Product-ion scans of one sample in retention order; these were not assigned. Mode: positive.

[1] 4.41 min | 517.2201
MZ=142.939, i=100; MZ=149.064, i=6; MZ=161.125, i=7; MZ=189.131, i=7; MZ=224.145, i=6; MZ=357.288, i=14; MZ=412.013, i=7; MZ=426.984, i=6; MZ=441.016, i=6; MZ=517.218, i=70.

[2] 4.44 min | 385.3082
MZ=95.086, i=14; MZ=119.082, i=9; MZ=125.832, i=8; MZ=129.090, i=15; MZ=133.101, i=10; MZ=199.150, i=8; MZ=253.196, i=8; MZ=349.289, i=17; MZ=367.293, i=7; MZ=385.307, i=100.

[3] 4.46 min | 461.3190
MZ=189.165, i=16; MZ=212.914, i=13; MZ=226.015, i=12; MZ=238.123, i=12; MZ=388.312, i=11; MZ=404.242, i=11; MZ=409.235, i=11; MZ=409.268, i=15; MZ=440.667, i=16; MZ=461.320, i=100.

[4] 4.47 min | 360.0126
MZ=135.119, i=8; MZ=149.124, i=11; MZ=175.155, i=11; MZ=193.117, i=8; MZ=277.185, i=9; MZ=277.208, i=9; MZ=310.934, i=8; MZ=331.956, i=8; MZ=341.233, i=8; MZ=358.278, i=100.

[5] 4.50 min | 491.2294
MZ=320.111, i=12; MZ=397.265, i=15; MZ=411.214, i=39; MZ=445.229, i=43; MZ=450.990, i=12; MZ=463.238, i=100; MZ=464.237, i=23; MZ=465.256, i=52; MZ=476.088, i=10; MZ=488.302, i=13.

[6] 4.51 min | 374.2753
MZ=145.100, i=5; MZ=159.116, i=7; MZ=213.161, i=7; MZ=239.176, i=10; MZ=245.151, i=8; MZ=254.202, i=8; MZ=337.251, i=7; MZ=355.260, i=100; MZ=356.265, i=32; MZ=374.275, i=12.

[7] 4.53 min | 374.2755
MZ=159.116, i=6; MZ=199.146, i=5; MZ=213.162, i=6; MZ=239.178, i=10; MZ=245.152, i=8; MZ=254.201, i=7; MZ=337.249, i=6; MZ=355.261, i=100; MZ=356.265, i=27; MZ=374.275, i=8.

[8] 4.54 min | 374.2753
MZ=145.100, i=6; MZ=159.116, i=6; MZ=199.147, i=5; MZ=213.162, i=6; MZ=239.177, i=8; MZ=245.151, i=8; MZ=337.249, i=6; MZ=355.261, i=100; MZ=356.265, i=30; MZ=374.275, i=10.

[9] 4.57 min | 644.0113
MZ=309.171, i=6; MZ=521.212, i=6; MZ=582.044, i=7; MZ=582.282, i=6; MZ=602.025, i=16; MZ=636.322, i=8; MZ=641.000, i=18; MZ=641.519, i=12; MZ=641.756, i=6; MZ=644.012, i=100.

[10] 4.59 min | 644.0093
MZ=126.033, i=5; MZ=332.153, i=7; MZ=393.971, i=8; MZ=405.001, i=5; MZ=432.034, i=5; MZ=601.208, i=6; MZ=602.022, i=16; MZ=640.924, i=6; MZ=641.002, i=21; MZ=644.009, i=100.

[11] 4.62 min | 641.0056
MZ=289.168, i=12; MZ=301.149, i=16; MZ=364.073, i=15; MZ=463.293, i=14; MZ=476.056, i=13; MZ=582.028, i=16; MZ=602.017, i=36; MZ=615.680, i=17; MZ=630.301, i=16; MZ=641.002, i=100.

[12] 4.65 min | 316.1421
MZ=124.076, i=17; MZ=149.058, i=15; MZ=166.085, i=5; MZ=180.099, i=100; MZ=181.102, i=11; MZ=222.042, i=14; MZ=240.052, i=24; MZ=258.064, i=9; MZ=303.169, i=17; MZ=316.145, i=8.

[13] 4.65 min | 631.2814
MZ=240.051, i=13; MZ=329.116, i=16; MZ=347.124, i=45; MZ=348.128, i=13; MZ=365.138, i=50; MZ=366.137, i=17; MZ=400.126, i=14; MZ=508.215, i=21; MZ=629.269, i=22; MZ=631.280, i=100.

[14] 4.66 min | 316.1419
MZ=124.075, i=13; MZ=149.058, i=12; MZ=180.101, i=100; MZ=181.104, i=18; MZ=196.064, i=12; MZ=222.041, i=15; MZ=240.054, i=25; MZ=242.070, i=10; MZ=258.063, i=17; MZ=303.168, i=38.

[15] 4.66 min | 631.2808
MZ=222.041, i=11; MZ=240.051, i=12; MZ=303.168, i=16; MZ=347.127, i=23; MZ=365.137, i=44; MZ=377.136, i=11; MZ=400.135, i=13; MZ=401.138, i=10; MZ=508.206, i=16; MZ=631.282, i=100.

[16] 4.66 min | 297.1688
MZ=124.074, i=16; MZ=125.082, i=20; MZ=126.089, i=35; MZ=131.073, i=31; MZ=154.076, i=55; MZ=166.084, i=100; MZ=167.090, i=15; MZ=180.100, i=61; MZ=235.128, i=22; MZ=271.142, i=13.

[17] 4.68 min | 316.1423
MZ=120.082, i=6; MZ=149.057, i=9; MZ=180.100, i=100; MZ=181.107, i=11; MZ=196.063, i=9; MZ=222.039, i=12; MZ=240.049, i=20; MZ=258.064, i=15; MZ=303.170, i=51; MZ=316.146, i=10.

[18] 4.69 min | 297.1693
MZ=124.073, i=15; MZ=125.085, i=28; MZ=126.091, i=43; MZ=131.072, i=23; MZ=154.075, i=56; MZ=166.084, i=100; MZ=167.089, i=19; MZ=180.100, i=59; MZ=181.105, i=16; MZ=235.126, i=31.

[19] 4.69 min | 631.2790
MZ=254.065, i=15; MZ=303.168, i=23; MZ=341.121, i=14; MZ=347.124, i=53; MZ=365.136, i=60; MZ=367.138, i=21; MZ=400.126, i=14; MZ=508.213, i=21; MZ=629.260, i=14; MZ=631.280, i=100.

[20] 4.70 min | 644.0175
MZ=144.081, i=7; MZ=180.102, i=12; MZ=309.918, i=7; MZ=522.147, i=10; MZ=562.008, i=10; MZ=563.282, i=8; MZ=602.024, i=23; MZ=630.284, i=7; MZ=641.015, i=20; MZ=644.010, i=100.

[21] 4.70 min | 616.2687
MZ=243.937, i=53; MZ=245.934, i=100; MZ=246.921, i=50; MZ=287.947, i=45; MZ=313.149, i=65; MZ=325.153, i=54; MZ=393.969, i=62; MZ=475.990, i=53; MZ=511.201, i=64; MZ=540.010, i=66.

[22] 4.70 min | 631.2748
MZ=222.046, i=31; MZ=240.054, i=23; MZ=345.137, i=33; MZ=347.130, i=100; MZ=348.132, i=21; MZ=359.125, i=39; MZ=365.137, i=88; MZ=400.129, i=27; MZ=411.206, i=24; MZ=629.261, i=27.

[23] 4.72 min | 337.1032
MZ=163.133, i=6; MZ=180.101, i=41; MZ=204.111, i=5; MZ=222.035, i=6; MZ=240.052, i=9; MZ=249.036, i=6; MZ=256.213, i=5; MZ=296.174, i=6; MZ=303.164, i=13; MZ=337.104, i=100.

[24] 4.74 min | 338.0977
MZ=124.080, i=65; MZ=161.127, i=57; MZ=166.998, i=55; MZ=180.093, i=59; MZ=222.040, i=90; MZ=247.112, i=59; MZ=257.227, i=55; MZ=303.170, i=100; MZ=316.143, i=59; MZ=323.247, i=53.

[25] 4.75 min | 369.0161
MZ=207.951, i=28; MZ=270.920, i=30; MZ=272.801, i=24; MZ=316.984, i=34; MZ=338.012, i=29; MZ=338.705, i=24; MZ=347.993, i=28; MZ=349.012, i=100; MZ=355.955, i=26; MZ=367.339, i=29.

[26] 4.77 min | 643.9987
MZ=189.167, i=51; MZ=232.947, i=47; MZ=409.755, i=47; MZ=472.215, i=51; MZ=551.184, i=48; MZ=602.025, i=100; MZ=604.016, i=44; MZ=617.978, i=47; MZ=625.262, i=47; MZ=641.000, i=99.

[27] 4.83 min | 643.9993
MZ=246.062, i=29; MZ=303.187, i=29; MZ=399.168, i=29; MZ=416.161, i=29; MZ=562.022, i=43; MZ=587.717, i=33; MZ=602.018, i=48; MZ=603.014, i=30; MZ=618.976, i=35; MZ=641.012, i=100.

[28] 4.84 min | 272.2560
MZ=88.081, i=12; MZ=113.061, i=8; MZ=171.045, i=9; MZ=202.058, i=9; MZ=233.989, i=8; MZ=240.130, i=10; MZ=254.245, i=100; MZ=255.246, i=13; MZ=257.146, i=8; MZ=272.256, i=18.

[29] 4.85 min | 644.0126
MZ=136.007, i=10; MZ=330.113, i=9; MZ=353.962, i=13; MZ=443.223, i=9; MZ=518.961, i=11; MZ=601.973, i=9; MZ=602.015, i=21; MZ=618.897, i=10; MZ=640.997, i=24; MZ=644.004, i=100.

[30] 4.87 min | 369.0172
MZ=85.029, i=100; MZ=247.085, i=68; MZ=247.931, i=69; MZ=247.977, i=51; MZ=270.909, i=51; MZ=271.935, i=62; MZ=338.795, i=51; MZ=348.295, i=55; MZ=348.720, i=56; MZ=358.019, i=63.

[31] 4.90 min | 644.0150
MZ=178.165, i=5; MZ=184.012, i=5; MZ=204.081, i=5; MZ=214.868, i=5; MZ=234.231, i=6; MZ=272.933, i=6; MZ=312.130, i=5; MZ=374.892, i=5; MZ=640.996, i=19; MZ=644.016, i=100.

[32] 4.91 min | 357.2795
MZ=121.099, i=17; MZ=133.103, i=19; MZ=134.060, i=11; MZ=175.124, i=11; MZ=193.122, i=17; MZ=201.163, i=14; MZ=316.917, i=13; MZ=339.267, i=15; MZ=355.278, i=15; MZ=357.275, i=100.

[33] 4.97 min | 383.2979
MZ=120.030, i=17; MZ=146.059, i=16; MZ=241.150, i=16; MZ=300.146, i=49; MZ=301.899, i=16; MZ=311.242, i=16; MZ=359.238, i=21; MZ=360.979, i=18; MZ=361.042, i=22; MZ=383.302, i=100.

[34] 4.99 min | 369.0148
MZ=85.028, i=100; MZ=159.111, i=49; MZ=164.004, i=50; MZ=246.973, i=50; MZ=247.937, i=78; MZ=307.989, i=53; MZ=327.999, i=75; MZ=348.430, i=56; MZ=349.003, i=83; MZ=358.018, i=56.

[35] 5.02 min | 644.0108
MZ=110.066, i=7; MZ=213.133, i=7; MZ=326.861, i=6; MZ=428.131, i=6; MZ=458.069, i=6; MZ=466.936, i=6; MZ=602.012, i=6; MZ=640.967, i=7; MZ=641.002, i=15; MZ=644.009, i=100.

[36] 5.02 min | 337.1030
MZ=161.097, i=5; MZ=197.220, i=7; MZ=267.069, i=5; MZ=273.894, i=7; MZ=308.002, i=8; MZ=309.112, i=6; MZ=319.292, i=5; MZ=329.164, i=8; MZ=335.305, i=9; MZ=337.102, i=100.

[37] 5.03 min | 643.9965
MZ=116.030, i=45; MZ=276.005, i=35; MZ=354.168, i=39; MZ=435.233, i=36; MZ=497.951, i=38; MZ=551.019, i=41; MZ=585.590, i=42; MZ=602.021, i=39; MZ=640.999, i=100; MZ=641.503, i=74.

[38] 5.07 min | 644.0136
MZ=117.998, i=5; MZ=149.998, i=5; MZ=341.067, i=5; MZ=426.274, i=6; MZ=520.262, i=7; MZ=521.991, i=5; MZ=602.015, i=16; MZ=641.002, i=14; MZ=641.505, i=8; MZ=644.007, i=100.

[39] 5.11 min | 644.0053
MZ=158.086, i=6; MZ=169.099, i=5; MZ=308.000, i=8; MZ=488.046, i=5; MZ=530.987, i=6; MZ=547.192, i=5; MZ=602.025, i=15; MZ=641.005, i=10; MZ=641.518, i=6; MZ=644.010, i=100.

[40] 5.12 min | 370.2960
MZ=85.029, i=26; MZ=247.931, i=32; MZ=297.991, i=30; MZ=317.985, i=34; MZ=338.004, i=23; MZ=339.007, i=54; MZ=349.008, i=100; MZ=358.010, i=39; MZ=368.262, i=28; MZ=370.291, i=50.

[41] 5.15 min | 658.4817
MZ=101.097, i=10; MZ=115.078, i=14; MZ=117.091, i=100; MZ=175.132, i=84; MZ=233.172, i=39; MZ=251.173, i=13; MZ=291.211, i=29; MZ=407.315, i=12; MZ=622.033, i=10; MZ=647.581, i=12.

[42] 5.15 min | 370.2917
MZ=212.918, i=25; MZ=229.917, i=29; MZ=243.932, i=23; MZ=312.662, i=24; MZ=329.000, i=27; MZ=330.257, i=23; MZ=348.997, i=37; MZ=358.010, i=23; MZ=358.066, i=28; MZ=370.291, i=100.

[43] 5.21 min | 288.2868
MZ=147.094, i=10; MZ=163.167, i=8; MZ=177.009, i=7; MZ=178.009, i=7; MZ=240.264, i=18; MZ=252.268, i=8; MZ=270.279, i=100; MZ=271.280, i=7; MZ=272.282, i=10; MZ=288.290, i=88.

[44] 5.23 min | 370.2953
MZ=229.918, i=24; MZ=247.931, i=42; MZ=265.943, i=15; MZ=298.696, i=16; MZ=308.991, i=22; MZ=338.995, i=30; MZ=349.003, i=16; MZ=355.298, i=14; MZ=360.011, i=17; MZ=370.291, i=100.

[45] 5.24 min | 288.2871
MZ=81.069, i=7; MZ=83.085, i=26; MZ=109.097, i=9; MZ=210.968, i=9; MZ=240.263, i=21; MZ=252.271, i=12; MZ=269.256, i=8; MZ=270.278, i=100; MZ=271.278, i=28; MZ=288.288, i=91.

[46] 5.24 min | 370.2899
MZ=247.933, i=35; MZ=268.262, i=44; MZ=269.934, i=16; MZ=276.711, i=13; MZ=311.219, i=14; MZ=317.997, i=20; MZ=319.157, i=17; MZ=349.003, i=73; MZ=358.007, i=30; MZ=370.291, i=100.

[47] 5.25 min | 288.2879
MZ=225.009, i=8; MZ=240.259, i=16; MZ=241.268, i=8; MZ=260.153, i=5; MZ=260.904, i=5; MZ=268.264, i=9; MZ=270.275, i=45; MZ=271.227, i=6; MZ=271.279, i=20; MZ=288.286, i=100.

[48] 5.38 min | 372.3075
MZ=85.027, i=66; MZ=229.209, i=32; MZ=289.942, i=30; MZ=307.034, i=31; MZ=337.997, i=59; MZ=338.743, i=29; MZ=349.002, i=46; MZ=354.292, i=30; MZ=370.297, i=81; MZ=372.309, i=100.

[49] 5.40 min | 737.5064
MZ=184.072, i=4; MZ=381.134, i=2; MZ=477.539, i=3; MZ=518.235, i=2; MZ=524.848, i=3; MZ=622.023, i=3; MZ=624.084, i=3; MZ=639.955, i=2; MZ=717.542, i=3; MZ=737.501, i=100.

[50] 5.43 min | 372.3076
MZ=81.074, i=33; MZ=85.030, i=52; MZ=247.931, i=36; MZ=348.722, i=28; MZ=348.739, i=30; MZ=349.004, i=52; MZ=355.970, i=30; MZ=358.015, i=48; MZ=370.297, i=61; MZ=372.311, i=100.

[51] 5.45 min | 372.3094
MZ=85.032, i=81; MZ=97.106, i=23; MZ=247.928, i=22; MZ=340.005, i=35; MZ=348.997, i=28; MZ=350.007, i=23; MZ=358.010, i=38; MZ=360.013, i=37; MZ=370.291, i=54; MZ=372.307, i=100.

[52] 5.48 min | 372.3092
MZ=85.030, i=45; MZ=247.931, i=32; MZ=267.949, i=25; MZ=338.998, i=20; MZ=348.009, i=24; MZ=349.007, i=23; MZ=358.002, i=32; MZ=360.013, i=33; MZ=370.288, i=61; MZ=372.307, i=100.

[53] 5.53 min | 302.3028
MZ=109.101, i=5; MZ=252.266, i=7; MZ=254.283, i=5; MZ=264.266, i=7; MZ=282.277, i=100; MZ=283.281, i=42; MZ=284.293, i=42; MZ=285.301, i=7; MZ=302.304, i=49.

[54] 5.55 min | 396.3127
MZ=109.105, i=87; MZ=133.097, i=87; MZ=162.115, i=76; MZ=190.959, i=79; MZ=213.160, i=76; MZ=336.902, i=76; MZ=345.220, i=100; MZ=347.021, i=92; MZ=356.990, i=82; MZ=379.322, i=82.

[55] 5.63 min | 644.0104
MZ=136.922, i=14; MZ=154.933, i=7; MZ=169.084, i=7; MZ=213.969, i=13; MZ=539.264, i=20; MZ=540.264, i=7; MZ=557.276, i=17; MZ=558.278, i=11; MZ=616.330, i=11; MZ=644.017, i=100.

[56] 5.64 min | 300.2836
MZ=97.102, i=5; MZ=252.268, i=12; MZ=264.263, i=7; MZ=265.269, i=4; MZ=282.276, i=100; MZ=283.281, i=17; MZ=284.291, i=16.

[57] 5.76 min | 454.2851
MZ=161.987, i=9; MZ=232.214, i=10; MZ=239.251, i=12; MZ=253.146, i=9; MZ=282.271, i=11; MZ=313.230, i=9; MZ=313.272, i=100; MZ=314.273, i=10; MZ=315.292, i=10; MZ=454.291, i=29.

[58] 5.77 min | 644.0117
MZ=154.932, i=40; MZ=213.966, i=26; MZ=539.274, i=60; MZ=557.276, i=66; MZ=559.309, i=13; MZ=599.308, i=15; MZ=616.319, i=24; MZ=621.328, i=13; MZ=641.006, i=22; MZ=644.011, i=100.

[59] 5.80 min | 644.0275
MZ=136.922, i=34; MZ=154.930, i=33; MZ=172.941, i=29; MZ=213.967, i=30; MZ=539.268, i=79; MZ=540.278, i=33; MZ=557.283, i=100; MZ=580.296, i=28; MZ=598.316, i=30; MZ=616.310, i=28.

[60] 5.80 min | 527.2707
MZ=142.939, i=100; MZ=144.945, i=10; MZ=270.869, i=10; MZ=271.015, i=10; MZ=341.302, i=38; MZ=342.306, i=10; MZ=354.309, i=10; MZ=372.013, i=10; MZ=400.273, i=12; MZ=422.276, i=12.

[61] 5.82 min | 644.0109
MZ=154.934, i=25; MZ=172.942, i=34; MZ=213.969, i=35; MZ=539.269, i=74; MZ=540.270, i=22; MZ=557.288, i=100; MZ=598.311, i=29; MZ=616.325, i=39; MZ=642.360, i=23; MZ=644.009, i=84.

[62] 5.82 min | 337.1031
MZ=116.003, i=12; MZ=171.024, i=9; MZ=202.016, i=8; MZ=213.105, i=10; MZ=248.948, i=9; MZ=298.966, i=7; MZ=313.200, i=7; MZ=318.249, i=8; MZ=321.964, i=11; MZ=337.106, i=100.

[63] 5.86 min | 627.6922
MZ=191.958, i=9; MZ=209.926, i=9; MZ=256.897, i=8; MZ=318.094, i=8; MZ=478.710, i=12; MZ=540.018, i=9; MZ=608.232, i=8; MZ=624.036, i=100; MZ=625.035, i=26; MZ=626.051, i=15.

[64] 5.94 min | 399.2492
MZ=83.087, i=18; MZ=85.031, i=44; MZ=101.095, i=33; MZ=115.961, i=16; MZ=143.008, i=16; MZ=199.071, i=100; MZ=299.157, i=74; MZ=337.204, i=19; MZ=366.993, i=17; MZ=399.245, i=67.

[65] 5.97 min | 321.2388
MZ=93.063, i=9; MZ=125.134, i=8; MZ=133.102, i=8; MZ=137.058, i=8; MZ=163.143, i=8; MZ=178.016, i=8; MZ=301.153, i=21; MZ=303.253, i=10; MZ=319.216, i=9; MZ=321.236, i=100.

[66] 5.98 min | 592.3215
MZ=180.100, i=34; MZ=299.139, i=23; MZ=300.141, i=7; MZ=301.151, i=100; MZ=302.158, i=15; MZ=303.168, i=32; MZ=304.173, i=9; MZ=343.163, i=8; MZ=466.230, i=10; MZ=592.321, i=7.

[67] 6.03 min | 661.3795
MZ=229.151, i=15; MZ=240.002, i=4; MZ=287.111, i=4; MZ=293.205, i=5; MZ=339.687, i=4; MZ=467.243, i=5; MZ=576.888, i=4; MZ=614.652, i=4; MZ=622.022, i=7; MZ=661.376, i=100.

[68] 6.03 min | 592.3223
MZ=180.100, i=24; MZ=299.135, i=19; MZ=300.142, i=6; MZ=301.093, i=6; MZ=301.153, i=100; MZ=302.158, i=17; MZ=303.167, i=31; MZ=304.173, i=6; MZ=343.164, i=6; MZ=466.238, i=9.

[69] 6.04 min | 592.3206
MZ=180.101, i=39; MZ=181.102, i=5; MZ=299.137, i=23; MZ=301.154, i=100; MZ=302.156, i=23; MZ=303.168, i=36; MZ=304.170, i=10; MZ=466.234, i=12; MZ=467.234, i=7; MZ=592.315, i=5.

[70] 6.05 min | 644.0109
MZ=147.118, i=11; MZ=158.075, i=9; MZ=281.026, i=12; MZ=317.059, i=10; MZ=334.902, i=11; MZ=455.991, i=13; MZ=495.266, i=11; MZ=640.655, i=12; MZ=641.015, i=15; MZ=644.012, i=100.

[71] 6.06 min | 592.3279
MZ=180.102, i=29; MZ=181.103, i=8; MZ=299.140, i=12; MZ=301.153, i=100; MZ=302.158, i=17; MZ=303.168, i=30; MZ=343.161, i=9; MZ=466.234, i=10.

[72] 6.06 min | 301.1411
MZ=115.034, i=8; MZ=153.097, i=11; MZ=248.086, i=8; MZ=267.135, i=10; MZ=269.135, i=12; MZ=275.156, i=10; MZ=276.057, i=10; MZ=282.313, i=17; MZ=296.986, i=8; MZ=301.138, i=100.

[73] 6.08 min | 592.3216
MZ=180.101, i=36; MZ=181.103, i=6; MZ=273.157, i=13; MZ=299.140, i=21; MZ=301.154, i=100; MZ=302.157, i=16; MZ=303.167, i=37; MZ=343.163, i=7; MZ=466.234, i=13; MZ=592.320, i=8.

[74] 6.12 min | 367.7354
MZ=104.105, i=60; MZ=158.037, i=45; MZ=184.067, i=42; MZ=198.965, i=66; MZ=275.133, i=57; MZ=275.157, i=42; MZ=276.847, i=44; MZ=277.148, i=100; MZ=315.082, i=43; MZ=366.139, i=46.

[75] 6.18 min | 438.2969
MZ=84.089, i=8; MZ=142.022, i=7; MZ=202.847, i=5; MZ=266.287, i=41; MZ=284.291, i=11; MZ=313.026, i=6; MZ=364.260, i=9; MZ=387.257, i=6; MZ=420.281, i=9; MZ=438.293, i=100.

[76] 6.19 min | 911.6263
MZ=104.109, i=17; MZ=162.043, i=7; MZ=184.074, i=14; MZ=261.114, i=7; MZ=349.123, i=7; MZ=373.160, i=10; MZ=496.337, i=26; MZ=518.317, i=12; MZ=808.562, i=7; MZ=911.632, i=100.

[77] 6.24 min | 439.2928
MZ=147.109, i=44; MZ=172.982, i=46; MZ=227.204, i=56; MZ=266.280, i=50; MZ=267.283, i=100; MZ=303.161, i=50; MZ=364.255, i=53; MZ=372.026, i=46; MZ=414.488, i=57; MZ=421.308, i=49.

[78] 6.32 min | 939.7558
MZ=321.208, i=8; MZ=339.219, i=45; MZ=340.222, i=8; MZ=345.237, i=10; MZ=357.230, i=48; MZ=358.234, i=9; MZ=375.241, i=26; MZ=639.489, i=100; MZ=640.492, i=40; MZ=641.495, i=9.

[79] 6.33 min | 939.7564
MZ=321.207, i=6; MZ=339.219, i=41; MZ=340.221, i=7; MZ=345.237, i=7; MZ=357.229, i=50; MZ=358.234, i=8; MZ=375.241, i=22; MZ=639.487, i=100; MZ=640.491, i=39; MZ=641.494, i=9.

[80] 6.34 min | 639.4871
MZ=321.211, i=21; MZ=339.219, i=100; MZ=340.221, i=25; MZ=343.210, i=5; MZ=357.231, i=75; MZ=358.230, i=9; MZ=375.242, i=42; MZ=376.247, i=13; MZ=639.489, i=82.

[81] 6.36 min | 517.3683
MZ=104.112, i=26; MZ=184.071, i=13; MZ=268.977, i=8; MZ=311.190, i=10; MZ=365.116, i=11; MZ=372.144, i=9; MZ=416.263, i=8; MZ=459.252, i=19; MZ=460.245, i=12; MZ=517.374, i=100.

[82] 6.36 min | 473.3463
MZ=109.103, i=13; MZ=229.050, i=8; MZ=312.098, i=7; MZ=331.232, i=7; MZ=398.206, i=8; MZ=407.012, i=7; MZ=416.229, i=6; MZ=417.232, i=8; MZ=453.099, i=7; MZ=473.347, i=100.

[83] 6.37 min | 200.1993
MZ=84.961, i=4; MZ=111.118, i=4; MZ=135.934, i=6; MZ=136.947, i=4; MZ=163.076, i=4; MZ=169.027, i=6; MZ=176.991, i=3; MZ=177.087, i=4; MZ=178.960, i=4; MZ=200.199, i=100.

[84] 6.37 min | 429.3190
MZ=85.028, i=33; MZ=228.984, i=11; MZ=280.071, i=12; MZ=281.154, i=11; MZ=314.074, i=9; MZ=339.218, i=13; MZ=358.227, i=15; MZ=426.351, i=20; MZ=427.368, i=29; MZ=429.320, i=100.

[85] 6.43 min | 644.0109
MZ=184.068, i=11; MZ=210.266, i=9; MZ=217.148, i=9; MZ=226.953, i=8; MZ=317.041, i=10; MZ=560.326, i=9; MZ=602.003, i=9; MZ=627.227, i=10; MZ=641.525, i=13; MZ=644.011, i=100.

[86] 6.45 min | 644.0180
MZ=158.078, i=9; MZ=239.126, i=8; MZ=294.246, i=10; MZ=322.103, i=10; MZ=337.087, i=11; MZ=370.150, i=10; MZ=451.231, i=8; MZ=577.111, i=9; MZ=589.970, i=9; MZ=644.011, i=100.

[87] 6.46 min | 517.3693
MZ=83.087, i=9; MZ=104.105, i=12; MZ=184.077, i=16; MZ=222.966, i=8; MZ=226.261, i=9; MZ=373.219, i=13; MZ=459.126, i=8; MZ=459.248, i=30; MZ=496.147, i=17; MZ=517.368, i=100.

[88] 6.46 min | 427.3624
MZ=85.028, i=100; MZ=165.088, i=79; MZ=237.092, i=22; MZ=262.936, i=23; MZ=356.203, i=23; MZ=357.220, i=36; MZ=358.232, i=31; MZ=367.284, i=38; MZ=400.241, i=28; MZ=406.303, i=28.

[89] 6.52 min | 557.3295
MZ=221.017, i=3; MZ=264.260, i=3; MZ=468.385, i=3; MZ=500.716, i=3; MZ=504.580, i=3; MZ=505.794, i=3; MZ=510.150, i=4; MZ=554.315, i=3; MZ=554.859, i=3; MZ=557.330, i=100.

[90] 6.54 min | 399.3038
MZ=85.029, i=18; MZ=115.960, i=23; MZ=133.968, i=12; MZ=194.934, i=13; MZ=355.997, i=11; MZ=366.997, i=20; MZ=378.005, i=32; MZ=380.759, i=15; MZ=386.997, i=13; MZ=399.308, i=100.

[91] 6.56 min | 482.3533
MZ=125.000, i=10; MZ=184.073, i=28; MZ=313.265, i=12; MZ=314.277, i=12; MZ=340.305, i=8; MZ=341.302, i=26; MZ=342.309, i=16; MZ=434.242, i=8; MZ=480.334, i=24; MZ=482.358, i=100.

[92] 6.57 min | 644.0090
MZ=208.168, i=9; MZ=338.134, i=9; MZ=352.767, i=7; MZ=361.109, i=9; MZ=368.237, i=8; MZ=518.016, i=8; MZ=542.332, i=7; MZ=555.108, i=12; MZ=641.515, i=7; MZ=644.017, i=100.

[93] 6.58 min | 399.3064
MZ=85.031, i=22; MZ=101.076, i=6; MZ=145.079, i=7; MZ=247.246, i=7; MZ=339.223, i=8; MZ=341.269, i=11; MZ=357.135, i=11; MZ=378.016, i=10; MZ=397.222, i=7; MZ=399.310, i=100.

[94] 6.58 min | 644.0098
MZ=264.274, i=11; MZ=274.020, i=8; MZ=309.245, i=8; MZ=450.996, i=12; MZ=556.691, i=10; MZ=581.008, i=8; MZ=622.038, i=12; MZ=624.273, i=9; MZ=642.465, i=8; MZ=644.013, i=100.

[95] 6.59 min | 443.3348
MZ=130.063, i=8; MZ=165.095, i=4; MZ=182.076, i=4; MZ=258.017, i=4; MZ=264.270, i=5; MZ=267.942, i=4; MZ=397.162, i=4; MZ=409.053, i=4; MZ=421.470, i=4; MZ=443.333, i=100.

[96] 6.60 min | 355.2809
MZ=98.108, i=9; MZ=101.027, i=13; MZ=118.073, i=9; MZ=134.996, i=8; MZ=161.133, i=10; MZ=172.950, i=8; MZ=216.085, i=8; MZ=331.296, i=11; MZ=331.326, i=8; MZ=355.278, i=100.

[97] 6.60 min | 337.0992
MZ=81.070, i=11; MZ=176.939, i=12; MZ=215.036, i=8; MZ=227.029, i=8; MZ=291.187, i=8; MZ=308.160, i=12; MZ=309.677, i=14; MZ=331.983, i=8; MZ=335.188, i=11; MZ=337.101, i=100.

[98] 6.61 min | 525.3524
MZ=184.077, i=31; MZ=242.047, i=27; MZ=271.265, i=26; MZ=329.120, i=31; MZ=339.285, i=57; MZ=341.255, i=29; MZ=341.307, i=73; MZ=342.312, i=100; MZ=523.271, i=47; MZ=523.351, i=36.

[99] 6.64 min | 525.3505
MZ=104.108, i=19; MZ=142.027, i=19; MZ=142.068, i=14; MZ=155.009, i=12; MZ=184.069, i=14; MZ=337.198, i=16; MZ=341.305, i=22; MZ=509.313, i=16; MZ=522.363, i=18; MZ=525.348, i=100.

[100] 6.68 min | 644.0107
MZ=185.072, i=9; MZ=195.004, i=10; MZ=220.032, i=14; MZ=274.066, i=13; MZ=342.121, i=9; MZ=458.211, i=10; MZ=576.867, i=9; MZ=641.395, i=10; MZ=642.412, i=9; MZ=644.017, i=100.

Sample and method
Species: Homo sapiens
Instrument: impact
Sample: material: feces; method: C18 reverse phase, ESI positive, Maxis Impact HD; time: day 0; clinical group: healthy; extract: ethanol-water (9:1)
Dataset: Malawi Legume Study
